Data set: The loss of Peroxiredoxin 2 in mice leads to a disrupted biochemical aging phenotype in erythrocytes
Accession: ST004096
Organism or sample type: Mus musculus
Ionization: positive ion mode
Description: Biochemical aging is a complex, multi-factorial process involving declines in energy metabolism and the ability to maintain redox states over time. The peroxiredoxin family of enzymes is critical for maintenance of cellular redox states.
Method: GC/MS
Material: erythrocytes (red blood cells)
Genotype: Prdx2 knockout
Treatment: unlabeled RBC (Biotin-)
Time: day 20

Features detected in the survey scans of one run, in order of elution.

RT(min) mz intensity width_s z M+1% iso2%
15.84 324.3 8.2e4 2 - - -
15.84 329.0 6.5e4 1 - - -
15.85 72.2 1.4e5 5 - - -
15.85 132.6 1.2e5 2 - - -
15.85 415.1 1.0e5 4 - - -
15.86 327.1 2.0e5 3 - - -
15.86 177.1 1.2e5 6 - - -
15.86 357.2 7.5e4 1 - - -
15.86 133.9 7.1e4 2 - - -
15.86 266.0 7.0e4 2 - - -
15.86 265.1 1.4e5 4 - - -
15.86 268.0 1.0e5 1 - - -
15.87 129.4 8.7e4 2 - - -
15.87 204.9 1.3e5 3 - - -
15.88 131.0 8.5e4 3 - - -
15.88 149.1 9.9e4 6 - - -
15.88 264.6 8.2e4 2 - - -
15.88 220.2 7.7e4 1 - - -
15.89 311.3 2.9e5 4 - - -
15.89 178.1 7.1e4 1 - - -
15.89 312.3 1.2e5 2 - - -
15.89 266.3 1.0e5 1 - - -
15.89 95.3 9.3e4 3 - - -
15.89 280.2 1.1e5 1 - - -
15.89 148.4 9.0e4 2 - - -
15.90 251.1 1.0e5 2 - - -
15.90 129.0 7.7e4 4 - - -
15.90 324.2 6.9e4 2 - - -
15.90 148.1 1.5e5 3 - - -
15.90 326.3 7.3e4 1 - - -
15.90 310.8 7.1e4 4 - - -
15.91 78.2 7.8e4 3 - - -
15.91 269.2 6.8e4 5 - - -
15.91 70.9 6.6e4 1 - - -
15.91 357.2 6.5e4 1 - - -
15.92 430.3 7.4e4 6 - - -
15.92 132.4 1.3e5 1 - - -
15.92 251.1 7.6e4 3 - - -
15.92 356.1 6.8e4 4 - - -
15.92 219.2 6.5e4 2 - - -
